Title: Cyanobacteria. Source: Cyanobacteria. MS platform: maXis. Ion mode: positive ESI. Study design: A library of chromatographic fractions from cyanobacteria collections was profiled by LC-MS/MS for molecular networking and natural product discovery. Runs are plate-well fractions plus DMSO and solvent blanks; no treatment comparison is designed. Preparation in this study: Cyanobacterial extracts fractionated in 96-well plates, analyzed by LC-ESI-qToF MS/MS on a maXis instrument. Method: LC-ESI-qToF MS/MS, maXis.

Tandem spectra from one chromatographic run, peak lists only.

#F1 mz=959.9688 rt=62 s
peaks = {631.6750: 47, 732.5927: 49, 738.6927: 61, 802.5899: 58, 940.2603: 50, 946.2569: 54, 959.9698: 1000}

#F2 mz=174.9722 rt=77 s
peaks = {97.9948: 496, 106.9997: 800, 107.9980: 105, 116.0047: 1000, 117.0024: 375, 137.0009: 611, 138.9600: 97, 146.0069: 701, 147.0806: 112, 156.9627: 101}

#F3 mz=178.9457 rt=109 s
peaks = {101.0027: 1000, 107.0038: 93, 116.0059: 91, 119.0102: 91, 137.0030: 89, 137.9987: 167, 140.0117: 93, 140.9620: 112, 152.9651: 102, 162.9719: 165}

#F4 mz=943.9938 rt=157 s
peaks = {139.0513: 69, 417.3725: 55, 448.9064: 48, 555.7620: 37, 627.2847: 37, 732.7531: 39, 763.7792: 40, 826.2444: 53, 940.9843: 36, 943.9942: 1000}

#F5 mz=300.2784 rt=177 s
peaks = {134.0986: 23, 140.1438: 41, 209.1516: 36, 219.0980: 42, 223.0945: 44, 224.1063: 22, 263.7342: 42, 298.1056: 22, 298.2391: 24, 300.2771: 1000}

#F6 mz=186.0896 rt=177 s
peaks = {108.0890: 762, 115.0574: 762, 133.9865: 746, 142.9600: 796, 145.0645: 881, 152.1193: 728, 156.0773: 780, 161.1026: 881, 170.1235: 1000, 174.9515: 881}

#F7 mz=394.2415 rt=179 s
peaks = {97.0154: 114, 162.0615: 108, 239.0166: 123, 358.2189: 349, 359.2228: 118, 376.2297: 896, 377.2284: 179, 378.2262: 118, 392.2580: 185, 394.2415: 1000}

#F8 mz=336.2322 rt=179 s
peaks = {105.0699: 151, 172.1094: 69, 174.0575: 63, 186.1314: 67, 197.0788: 66, 232.1711: 72, 291.0871: 69, 293.2576: 69, 300.2811: 133, 336.2329: 1000}

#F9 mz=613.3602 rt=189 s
peaks = {164.1051: 714, 165.1087: 165, 274.1420: 152, 370.1646: 150, 404.2516: 202, 483.2472: 1000, 484.2500: 405, 596.3310: 910, 597.3339: 619, 613.3597: 291}

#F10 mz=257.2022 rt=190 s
peaks = {105.0696: 278, 107.0135: 97, 133.0412: 94, 187.1248: 157, 193.0923: 82, 220.0830: 90, 236.0960: 85, 236.9868: 80, 255.0862: 89, 257.1990: 1000}

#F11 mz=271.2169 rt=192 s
peaks = {105.0697: 159, 157.1034: 55, 159.1231: 55, 167.1576: 52, 201.1389: 170, 242.1128: 48, 253.1391: 84, 262.1382: 73, 269.1928: 70, 271.2162: 1000}

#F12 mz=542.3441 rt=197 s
peaks = {211.1456: 64, 259.0611: 66, 445.2922: 91, 480.4792: 106, 489.4911: 80, 498.4940: 387, 498.9944: 107, 507.4930: 77, 539.2584: 70, 542.3431: 1000}

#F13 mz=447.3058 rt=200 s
peaks = {78.9597: 129, 134.0671: 147, 161.2087: 131, 165.1418: 120, 349.1581: 131, 383.3047: 1000, 384.3079: 267, 445.2497: 125, 445.2953: 186, 447.3039: 588}

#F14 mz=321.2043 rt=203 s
peaks = {64.0482: 24, 105.0705: 30, 162.9725: 34, 225.1582: 32, 240.9890: 38, 295.2411: 25, 301.2172: 26, 303.1957: 28, 319.2165: 164, 321.2033: 1000}

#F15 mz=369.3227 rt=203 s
peaks = {114.1020: 80, 201.1256: 80, 263.1292: 83, 273.1276: 82, 278.2484: 154, 279.2534: 82, 353.2610: 108, 367.1554: 105, 367.2364: 108, 369.3245: 1000}

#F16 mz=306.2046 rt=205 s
peaks = {160.0987: 83, 201.1059: 83, 205.9642: 79, 240.9962: 79, 253.2350: 90, 257.1336: 93, 289.1751: 116, 291.1924: 93, 304.1877: 96, 306.2031: 1000}

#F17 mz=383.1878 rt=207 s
peaks = {109.0700: 94, 134.1041: 96, 163.1122: 96, 192.0374: 105, 203.1042: 1000, 204.1076: 215, 271.0890: 117, 368.1502: 92, 381.3228: 96, 383.1892: 386}

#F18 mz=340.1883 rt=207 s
peaks = {205.1169: 118, 207.1401: 80, 230.9745: 74, 240.2276: 226, 251.7361: 76, 263.1440: 87, 302.1486: 74, 331.1873: 93, 338.1809: 107, 340.1876: 1000}

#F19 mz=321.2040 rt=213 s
peaks = {106.0808: 38, 197.0955: 47, 199.2221: 41, 204.1124: 83, 240.9829: 70, 243.9093: 38, 245.1137: 52, 291.1359: 54, 319.1889: 112, 321.2038: 1000}

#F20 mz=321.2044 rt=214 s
peaks = {105.0699: 18, 121.0645: 15, 162.9729: 32, 168.0781: 19, 180.9783: 15, 181.0814: 18, 200.0938: 15, 221.1177: 23, 319.1882: 133, 321.2039: 1000}

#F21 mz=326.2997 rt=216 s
peaks = {114.1014: 854, 133.0940: 1000, 152.0849: 544, 192.1476: 544, 211.1262: 718, 284.1372: 864, 308.2722: 612, 324.1923: 932, 324.2177: 650, 326.2966: 544}

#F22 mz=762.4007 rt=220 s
peaks = {107.9666: 329, 159.1156: 303, 259.1251: 316, 267.9293: 303, 331.8974: 349, 386.3332: 355, 437.2597: 369, 497.1924: 323, 607.3857: 369, 762.3992: 1000}

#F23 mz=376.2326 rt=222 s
peaks = {99.0333: 110, 141.0368: 112, 145.0861: 97, 180.0906: 107, 180.1147: 101, 201.1709: 124, 315.1942: 110, 358.2192: 136, 374.1201: 103, 376.2309: 1000}

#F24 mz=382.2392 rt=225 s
peaks = {120.0418: 77, 131.0879: 80, 173.0990: 81, 207.1380: 97, 260.1979: 83, 302.1749: 92, 318.2400: 120, 379.2436: 319, 380.2502: 204, 382.2363: 1000}

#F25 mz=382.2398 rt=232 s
peaks = {148.0709: 47, 251.1297: 27, 260.1973: 45, 302.1896: 21, 318.2391: 103, 319.2418: 52, 379.2394: 18, 380.2420: 19, 380.2758: 45, 382.2385: 1000}

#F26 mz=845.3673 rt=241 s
peaks = {321.0915: 277, 339.1017: 210, 355.0745: 256, 373.0891: 235, 375.0895: 258, 436.1357: 349, 438.1347: 322, 454.1464: 1000, 455.1472: 349, 456.1458: 487}

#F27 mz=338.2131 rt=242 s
peaks = {117.0708: 37, 165.0472: 37, 255.0626: 38, 259.1392: 54, 274.2124: 99, 277.1395: 100, 278.1517: 58, 316.1737: 38, 336.2258: 47, 338.2119: 1000}

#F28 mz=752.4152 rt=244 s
peaks = {209.9335: 51, 274.2156: 157, 338.2116: 752, 339.2102: 286, 340.2021: 99, 386.2158: 55, 437.1909: 1000, 438.1933: 217, 439.1926: 98, 711.9509: 52}

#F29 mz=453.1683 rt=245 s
peaks = {137.1030: 62, 238.1219: 80, 257.9888: 64, 271.1039: 72, 304.9848: 93, 319.1924: 63, 450.1975: 76, 451.2047: 94, 451.2570: 134, 453.1670: 1000}

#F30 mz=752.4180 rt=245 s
peaks = {274.2108: 123, 338.2110: 854, 339.2126: 170, 340.2121: 76, 397.9995: 48, 436.4816: 51, 437.1937: 1000, 438.1956: 381, 502.7953: 54, 534.3047: 47}

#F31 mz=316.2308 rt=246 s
peaks = {105.0405: 103, 119.0886: 90, 123.0634: 86, 134.1086: 84, 157.1009: 119, 159.0854: 103, 209.1354: 117, 252.2310: 1000, 253.2359: 141, 316.2306: 702}

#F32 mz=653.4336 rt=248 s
peaks = {204.0691: 42, 274.2134: 109, 338.2132: 1000, 339.2158: 207, 437.1911: 81, 438.1941: 41}

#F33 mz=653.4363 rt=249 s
peaks = {274.2146: 135, 338.2121: 1000, 339.2147: 154, 340.2060: 66, 437.1875: 64}

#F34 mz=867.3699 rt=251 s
peaks = {358.2691: 50, 437.1904: 111, 453.0146: 53, 453.1673: 1000, 454.1677: 344, 455.1682: 164, 456.1714: 60, 456.4695: 46, 533.1922: 49, 793.2439: 47}

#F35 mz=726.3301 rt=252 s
peaks = {437.1927: 1000, 438.1891: 205, 440.1946: 131, 467.2741: 106, 477.3872: 117, 547.2616: 178, 580.2910: 112, 662.3293: 159, 663.3287: 106, 726.3344: 299}

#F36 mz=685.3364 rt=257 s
peaks = {260.8260: 41, 437.1927: 1000, 438.1957: 356, 439.1972: 117}

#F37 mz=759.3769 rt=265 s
peaks = {121.0624: 70, 214.7480: 69, 339.2183: 67, 345.2050: 63, 349.2345: 109, 360.1968: 65, 437.1918: 1000, 438.1973: 163, 440.2128: 65, 555.3444: 69}

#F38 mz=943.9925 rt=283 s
peaks = {181.1285: 99, 335.1179: 85, 463.2551: 74, 648.3859: 73, 678.2795: 90, 694.2812: 78, 750.7495: 86, 756.3059: 73, 849.0090: 74, 943.9892: 1000}

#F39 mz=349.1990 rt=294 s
peaks = {149.0986: 89, 165.1290: 83, 196.1216: 75, 197.1179: 80, 220.1097: 166, 231.0970: 75, 278.1868: 89, 317.2221: 110, 347.2181: 193, 349.1993: 1000}

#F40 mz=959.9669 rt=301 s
peaks = {337.1611: 75, 679.7883: 78, 684.1439: 78, 751.3599: 73, 826.6331: 91, 830.4028: 73, 831.3781: 80, 837.3341: 73, 958.0072: 83, 959.9611: 1000}

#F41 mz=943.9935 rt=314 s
peaks = {262.1133: 87, 269.0282: 98, 295.2070: 83, 540.2006: 89, 627.2844: 91, 656.1373: 91, 666.6766: 87, 742.9818: 85, 769.8029: 94, 943.9933: 1000}

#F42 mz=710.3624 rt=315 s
peaks = {278.1505: 97, 331.0640: 92, 397.1698: 143, 459.9163: 83, 496.2442: 265, 498.2024: 163, 499.2124: 179, 611.2975: 170, 707.4240: 85, 710.3620: 1000}

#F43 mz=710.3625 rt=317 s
peaks = {229.0817: 75, 248.1646: 82, 284.0880: 112, 349.2403: 95, 498.2058: 233, 499.2096: 75, 593.2862: 141, 594.2893: 81, 611.2975: 106, 710.3599: 1000}

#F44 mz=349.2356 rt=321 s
peaks = {137.0564: 59, 153.0313: 69, 175.1094: 74, 211.0972: 54, 261.1202: 61, 263.1905: 58, 280.1887: 55, 330.2856: 55, 347.2156: 117, 349.2346: 1000}

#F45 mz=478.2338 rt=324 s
peaks = {135.0066: 70, 179.1302: 59, 182.1530: 61, 213.0246: 75, 242.9124: 59, 307.1645: 65, 369.2224: 64, 410.4197: 59, 433.1778: 72, 478.2356: 1000}

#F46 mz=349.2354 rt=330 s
peaks = {99.0590: 67, 105.0706: 55, 193.0979: 58, 263.1229: 56, 266.1384: 69, 279.1386: 56, 327.1607: 63, 347.1620: 55, 347.2189: 1000, 349.2324: 602}

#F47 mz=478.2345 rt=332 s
peaks = {478.2340: 1000}

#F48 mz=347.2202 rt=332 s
peaks = {135.1155: 67, 144.0905: 66, 149.0930: 125, 158.1355: 61, 165.0702: 70, 195.1723: 77, 197.1292: 60, 279.2037: 74, 309.1283: 80, 347.2199: 1000}

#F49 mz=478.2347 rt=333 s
peaks = {478.2343: 1000}

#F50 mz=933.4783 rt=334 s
peaks = {478.2324: 1000, 479.2357: 294, 480.2294: 265, 481.2342: 109}

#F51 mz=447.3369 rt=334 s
peaks = {105.0685: 31, 177.1353: 35, 186.1259: 31, 187.1265: 37, 227.1544: 119, 239.1554: 33, 267.1846: 97, 365.2190: 32, 445.2148: 32, 447.3356: 1000}

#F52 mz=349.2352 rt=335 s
peaks = {210.0229: 63, 259.0961: 52, 266.1370: 53, 277.1188: 49, 289.9166: 46, 327.2073: 52, 328.1982: 47, 347.1725: 121, 347.2188: 469, 349.2353: 1000}

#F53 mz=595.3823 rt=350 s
peaks = {249.1280: 40, 319.1849: 77, 337.1955: 65, 513.2029: 39, 533.3785: 156, 534.3850: 95, 552.3934: 50, 557.7579: 36, 563.7247: 36, 595.3817: 1000}

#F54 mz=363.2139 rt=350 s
peaks = {129.0731: 109, 269.1753: 111, 286.3173: 102, 289.1345: 91, 304.2347: 86, 316.9033: 89, 347.3346: 121, 360.2319: 172, 361.2400: 328, 363.2144: 1000}

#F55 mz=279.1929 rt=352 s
peaks = {97.0919: 53, 109.1010: 47, 133.0986: 50, 151.0735: 79, 159.1205: 60, 181.1230: 62, 243.2143: 56, 277.1771: 52, 277.2165: 112, 279.1926: 1000}

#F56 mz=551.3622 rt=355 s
peaks = {173.0796: 94, 242.2834: 108, 258.2865: 130, 263.1322: 499, 269.1558: 121, 281.1422: 395, 295.1595: 400, 313.1670: 572, 331.1780: 97, 551.3616: 1000}

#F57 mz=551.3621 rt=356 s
peaks = {263.1305: 437, 279.1920: 108, 281.1422: 282, 282.1462: 106, 295.1586: 456, 296.1606: 115, 299.1537: 173, 313.1671: 587, 314.1741: 162, 551.3612: 1000}

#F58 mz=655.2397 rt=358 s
peaks = {301.1808: 143, 341.0867: 89, 523.1970: 133, 525.2109: 131, 539.2240: 104, 553.2109: 151, 568.2316: 315, 569.2283: 109, 595.2257: 101, 655.2360: 1000}

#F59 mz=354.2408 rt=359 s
peaks = {191.0746: 185, 193.0675: 116, 213.1235: 272, 218.8772: 134, 231.0945: 259, 279.1923: 793, 334.1638: 121, 336.1605: 138, 339.1912: 127, 354.2388: 1000}

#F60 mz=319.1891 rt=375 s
peaks = {107.0099: 68, 150.0632: 33, 164.0804: 78, 193.0824: 28, 205.0822: 35, 219.0989: 267, 220.1069: 39, 317.1713: 45, 317.2081: 420, 319.1884: 1000}

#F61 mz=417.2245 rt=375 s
peaks = {233.1130: 170, 259.1295: 320, 273.1438: 157, 291.1181: 232, 299.1625: 119, 317.2172: 119, 319.1900: 1000, 320.1898: 419, 331.1481: 146, 383.2158: 137}

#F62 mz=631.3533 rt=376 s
peaks = {207.1003: 204, 219.0963: 88, 317.1436: 71, 319.1879: 1000, 320.1884: 150, 321.2026: 64, 335.1509: 180, 335.2192: 373, 336.1562: 84, 353.1616: 217}

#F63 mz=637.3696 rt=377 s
peaks = {146.0875: 58, 171.0387: 71, 227.0635: 73, 319.1889: 122, 320.1953: 75, 340.1934: 70, 341.1703: 1000, 342.1757: 544, 343.2219: 195, 344.2275: 57}

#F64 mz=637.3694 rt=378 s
peaks = {171.0381: 81, 241.0818: 48, 319.1909: 110, 339.1863: 71, 341.1684: 1000, 342.1752: 193, 343.1780: 56, 343.2235: 114, 635.4174: 45}

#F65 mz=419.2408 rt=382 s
peaks = {179.0670: 135, 193.0833: 129, 207.1002: 79, 219.0989: 1000, 220.1014: 118, 247.1286: 103, 273.1471: 186, 319.1891: 223, 341.1697: 109, 343.2283: 77}

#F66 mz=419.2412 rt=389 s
peaks = {175.0715: 131, 179.0679: 436, 219.0993: 472, 273.1458: 150, 287.1611: 369, 319.1863: 174, 331.1524: 1000, 332.1534: 260, 385.2361: 157, 419.2455: 164}

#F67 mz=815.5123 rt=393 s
peaks = {226.9596: 106, 239.0749: 112, 253.1049: 98, 360.2456: 196, 545.8448: 98, 622.6468: 110, 771.5927: 106, 813.4896: 143, 813.8245: 106, 815.5125: 1000}

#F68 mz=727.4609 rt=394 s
peaks = {349.1952: 86, 360.2495: 301, 361.2472: 159, 370.3145: 96, 386.2336: 102, 388.2581: 138, 391.2464: 144, 437.2761: 88, 596.1996: 88, 727.4611: 1000}

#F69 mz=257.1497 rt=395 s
peaks = {169.1895: 82, 178.9838: 147, 189.1676: 167, 210.1585: 98, 219.1039: 87, 219.1894: 101, 237.0267: 94, 243.8377: 107, 255.1261: 80, 257.1470: 1000}

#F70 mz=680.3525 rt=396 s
peaks = {217.0817: 116, 235.0331: 97, 343.1858: 190, 344.1871: 144, 360.2509: 209, 468.2003: 250, 480.2380: 99, 581.2771: 144, 678.4781: 132, 680.3501: 1000}

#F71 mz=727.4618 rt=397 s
peaks = {139.0769: 63, 205.0909: 57, 359.2204: 71, 360.2489: 116, 361.2412: 66, 386.2319: 65, 389.1978: 84, 455.2155: 65, 618.7245: 66, 727.4576: 1000}

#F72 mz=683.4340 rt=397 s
peaks = {341.2187: 75, 347.2192: 67, 385.2323: 87, 387.2192: 66, 468.2009: 111, 480.2459: 76, 581.2844: 76, 680.3462: 288, 681.3481: 129, 683.4324: 1000}

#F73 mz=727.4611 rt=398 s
peaks = {257.1536: 79, 283.1380: 51, 360.2455: 68, 361.2279: 58, 385.2399: 82, 386.2365: 79, 387.2480: 103, 419.1762: 68, 419.2460: 52, 727.4604: 1000}

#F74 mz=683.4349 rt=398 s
peaks = {360.2562: 66, 361.2377: 70, 371.1784: 55, 381.1900: 45, 385.2376: 97, 468.2007: 79, 487.3382: 48, 680.3474: 236, 681.3544: 117, 683.4332: 1000}

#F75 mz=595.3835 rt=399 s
peaks = {257.1573: 74, 309.1734: 86, 331.1722: 83, 341.2104: 82, 359.2162: 79, 360.2255: 90, 361.2552: 102, 415.1630: 73, 593.3684: 76, 595.3809: 1000}

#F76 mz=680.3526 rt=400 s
peaks = {235.1245: 161, 360.2412: 119, 378.2270: 115, 385.2273: 119, 468.1995: 318, 482.2148: 135, 539.8025: 150, 547.3501: 166, 581.2808: 213, 680.3511: 1000}

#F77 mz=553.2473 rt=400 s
peaks = {343.1913: 104, 452.2143: 106, 453.2270: 93, 465.1923: 86, 495.2367: 77, 524.2029: 83, 525.2495: 128, 551.2303: 141, 551.3536: 546, 553.2418: 1000}

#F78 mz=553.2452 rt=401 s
peaks = {156.0722: 84, 452.2222: 97, 453.2163: 132, 465.1922: 104, 509.2480: 115, 524.1972: 84, 525.2484: 79, 551.2661: 85, 551.3521: 1000, 553.2417: 904}

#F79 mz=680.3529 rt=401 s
peaks = {232.1764: 180, 245.1171: 171, 356.1744: 165, 371.1612: 171, 385.2300: 451, 468.1939: 494, 548.8853: 165, 578.3488: 162, 678.4791: 207, 680.3512: 1000}

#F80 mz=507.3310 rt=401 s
peaks = {149.1050: 124, 171.0663: 100, 195.0303: 104, 199.1516: 93, 270.1423: 89, 301.2008: 96, 348.1730: 108, 357.1732: 93, 481.3347: 102, 507.3271: 1000}

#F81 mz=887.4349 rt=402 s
peaks = {178.0282: 131, 647.3448: 177, 675.3425: 143, 707.3735: 447, 708.3672: 109, 767.3896: 261, 768.4230: 104, 827.4023: 141, 828.4144: 125, 887.4330: 1000}

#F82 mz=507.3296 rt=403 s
peaks = {95.0513: 104, 165.1749: 124, 215.0832: 130, 223.0485: 132, 347.6792: 188, 350.1589: 111, 355.6698: 113, 356.1801: 128, 381.1988: 124, 507.3272: 1000}

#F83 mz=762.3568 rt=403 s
peaks = {313.2815: 64, 315.1090: 64, 429.7545: 63, 480.2480: 63, 482.2201: 70, 694.3640: 1000, 695.3720: 528, 696.3680: 192, 716.3501: 78, 717.3440: 101}

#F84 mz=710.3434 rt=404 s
peaks = {304.2239: 29, 362.2467: 29, 385.2431: 30, 395.2124: 29, 498.1855: 36, 499.1880: 47, 611.2745: 38, 640.7499: 33, 708.3322: 38, 710.3390: 1000}

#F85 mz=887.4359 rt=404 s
peaks = {492.2893: 166, 647.3486: 287, 648.3465: 203, 707.3644: 378, 708.3690: 241, 767.3939: 302, 768.3986: 203, 827.4134: 278, 828.4055: 159, 887.4286: 1000}

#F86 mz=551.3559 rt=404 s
peaks = {111.0451: 35, 127.0338: 35, 220.9342: 40, 263.1291: 35, 332.1800: 35, 435.3137: 35, 453.2233: 57, 465.2438: 50, 525.2499: 83, 551.3552: 1000}

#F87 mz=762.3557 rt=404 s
peaks = {512.7651: 55, 595.2977: 104, 620.2949: 56, 694.3650: 1000, 695.3719: 397, 696.3800: 88, 716.3453: 138, 717.3533: 66, 717.4299: 54, 743.9636: 60}

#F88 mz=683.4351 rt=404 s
peaks = {172.1092: 74, 198.9383: 84, 200.1078: 72, 385.2332: 89, 388.3070: 72, 432.2007: 75, 468.1951: 183, 680.3525: 212, 681.3600: 150, 683.4327: 1000}

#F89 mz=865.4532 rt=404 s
peaks = {178.0332: 785, 474.2795: 284, 492.2915: 577, 599.3146: 469, 653.3597: 1000, 655.3578: 347, 685.3882: 664, 686.3917: 323, 745.4067: 846, 746.4113: 390}

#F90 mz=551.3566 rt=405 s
peaks = {199.0944: 22, 214.1472: 21, 355.6662: 30, 356.1714: 22, 358.6755: 22, 453.2282: 27, 465.2518: 47, 525.2367: 26, 549.2581: 25, 551.3541: 1000}

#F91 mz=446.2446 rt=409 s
peaks = {175.0724: 67, 206.1155: 62, 207.0992: 99, 247.1308: 72, 281.9538: 60, 290.1741: 63, 291.1310: 66, 333.2255: 64, 351.2549: 64, 446.2433: 1000}

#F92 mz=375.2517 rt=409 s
peaks = {153.0411: 82, 178.0885: 85, 221.0792: 92, 253.0922: 85, 331.2127: 87, 355.6684: 281, 356.1711: 389, 356.6704: 144, 357.1644: 99, 375.2514: 1000}

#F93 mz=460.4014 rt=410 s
peaks = {127.0338: 212, 199.0887: 241, 274.1580: 204, 337.1655: 490, 355.6660: 416, 356.1759: 367, 373.2233: 249, 441.3222: 241, 441.3726: 241, 460.3970: 1000}

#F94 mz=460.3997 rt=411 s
peaks = {127.0324: 359, 156.0746: 239, 226.1655: 225, 337.1059: 230, 337.1604: 455, 359.2185: 244, 377.1990: 278, 398.3048: 234, 412.2238: 263, 460.3989: 1000}

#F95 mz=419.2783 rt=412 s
peaks = {219.0992: 30, 221.1117: 17, 250.1182: 21, 293.1362: 20, 319.2225: 18, 331.1510: 59, 379.1902: 17, 385.2325: 23, 417.2339: 41, 419.2770: 1000}

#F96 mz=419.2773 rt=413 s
peaks = {171.0584: 30, 233.1144: 36, 264.1274: 33, 292.1266: 37, 319.2317: 37, 331.1499: 39, 385.2297: 29, 417.2208: 46, 417.2638: 30, 419.2765: 1000}

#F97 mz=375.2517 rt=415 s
peaks = {211.1751: 43, 239.1516: 47, 279.1909: 45, 288.9174: 45, 303.1239: 48, 355.6672: 257, 356.1654: 161, 357.6604: 43, 373.2394: 58, 375.2493: 1000}

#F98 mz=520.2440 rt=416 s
peaks = {166.0842: 75, 213.1203: 66, 352.9353: 82, 355.2386: 66, 401.1979: 64, 489.4996: 106, 498.9894: 88, 502.1479: 69, 517.3654: 121, 520.2424: 1000}

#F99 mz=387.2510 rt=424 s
peaks = {105.0685: 32, 163.9061: 35, 334.1235: 35, 351.2027: 38, 367.2071: 44, 384.2168: 39, 385.1805: 33, 385.2318: 97, 385.2891: 46, 387.2504: 1000}

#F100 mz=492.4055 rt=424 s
peaks = {124.1177: 121, 164.1380: 150, 294.2422: 260, 372.3239: 403, 373.3279: 130, 390.3354: 163, 438.3691: 137, 456.3754: 171, 474.3926: 186, 492.4024: 1000}

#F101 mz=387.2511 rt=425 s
peaks = {100.0817: 32, 105.0675: 32, 187.0582: 43, 257.1133: 52, 312.2500: 36, 368.1265: 31, 385.1799: 75, 385.2318: 56, 385.2916: 76, 387.2502: 1000}

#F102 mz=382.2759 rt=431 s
peaks = {122.0960: 73, 147.1092: 91, 261.1152: 73, 268.0529: 80, 270.3186: 171, 273.1868: 73, 293.1621: 74, 332.2163: 86, 356.1624: 74, 382.2733: 1000}

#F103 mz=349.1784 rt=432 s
peaks = {145.0979: 93, 201.1762: 64, 220.1397: 110, 221.1121: 68, 222.1161: 54, 273.1471: 98, 292.2458: 52, 301.1811: 81, 329.2083: 69, 349.1758: 1000}

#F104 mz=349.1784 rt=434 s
peaks = {221.1115: 100, 235.1243: 133, 259.1311: 103, 260.1766: 101, 261.1424: 223, 301.1746: 108, 308.2081: 82, 316.1520: 88, 347.2161: 151, 349.1773: 1000}

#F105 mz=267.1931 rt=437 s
peaks = {68.9821: 414, 87.1114: 483, 110.1033: 448, 117.0707: 388, 156.1408: 440, 170.1539: 646, 184.1670: 1000, 242.1932: 535, 252.8738: 422, 267.1971: 836}

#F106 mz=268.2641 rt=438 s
peaks = {114.0943: 36, 143.1267: 33, 149.1390: 32, 156.1368: 65, 177.0716: 44, 185.1685: 32, 198.1866: 33, 215.9072: 43, 235.2099: 32, 268.2643: 1000}

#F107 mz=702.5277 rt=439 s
peaks = {150.0568: 78, 226.9505: 75, 259.1408: 69, 348.2866: 1000, 349.2942: 195, 377.2284: 743, 378.2316: 299, 382.2711: 570, 387.2443: 91, 496.1761: 92}

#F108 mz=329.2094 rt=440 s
peaks = {103.0523: 136, 117.0741: 103, 119.0831: 242, 125.1007: 122, 213.1610: 103, 290.2439: 603, 294.2781: 434, 295.2816: 1000, 326.3328: 101, 329.2071: 683}

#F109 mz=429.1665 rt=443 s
peaks = {197.0180: 73, 199.1177: 67, 211.0333: 1000, 211.0737: 66, 212.0000: 77, 212.0374: 105, 281.1118: 140, 294.9431: 70, 295.0764: 71, 429.1667: 513}

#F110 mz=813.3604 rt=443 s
peaks = {211.0350: 884, 212.0375: 162, 219.1418: 111, 281.1145: 84, 293.0952: 83, 422.2648: 133, 429.1626: 1000, 430.1666: 312, 431.1671: 87, 810.5635: 82}

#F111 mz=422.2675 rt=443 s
peaks = {185.0829: 111, 219.1376: 239, 247.1014: 98, 265.1139: 95, 266.1593: 112, 267.1564: 162, 299.1494: 126, 321.2307: 106, 399.2686: 95, 422.2658: 1000}

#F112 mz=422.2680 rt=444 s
peaks = {185.0827: 61, 198.0948: 53, 219.1362: 123, 220.1386: 44, 224.1019: 41, 252.1345: 38, 267.1592: 125, 299.1502: 80, 345.2393: 61, 422.2655: 1000}

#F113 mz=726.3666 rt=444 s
peaks = {211.0347: 241, 422.2662: 184, 545.2501: 151, 546.2516: 148, 547.2681: 159, 579.2959: 543, 580.3046: 448, 606.2819: 154, 639.3119: 173, 726.3607: 1000}

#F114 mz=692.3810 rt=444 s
peaks = {348.2839: 121, 369.2348: 141, 546.2692: 294, 547.2662: 187, 573.2468: 120, 577.2775: 113, 579.2932: 478, 580.2958: 208, 605.3383: 127, 692.3795: 1000}

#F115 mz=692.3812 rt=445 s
peaks = {345.2458: 71, 544.2587: 55, 546.2577: 70, 547.2665: 174, 573.2463: 72, 579.2965: 258, 580.2992: 120, 581.2991: 54, 605.2697: 85, 692.3787: 1000}

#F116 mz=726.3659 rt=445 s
peaks = {345.2357: 160, 422.2604: 227, 547.2724: 229, 579.2921: 657, 580.2952: 313, 581.2969: 163, 605.2748: 222, 607.2824: 168, 639.3178: 189, 726.3674: 1000}

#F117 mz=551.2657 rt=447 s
peaks = {127.0562: 87, 422.2408: 100, 432.8917: 89, 461.2642: 89, 464.2494: 109, 476.9908: 100, 522.2197: 102, 525.2565: 110, 533.2539: 107, 551.2676: 1000}

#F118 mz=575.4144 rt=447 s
peaks = {132.9837: 92, 277.2080: 69, 305.2139: 71, 335.2338: 85, 444.3293: 71, 491.3110: 98, 515.3956: 87, 542.3021: 78, 573.3717: 76, 575.4103: 1000}
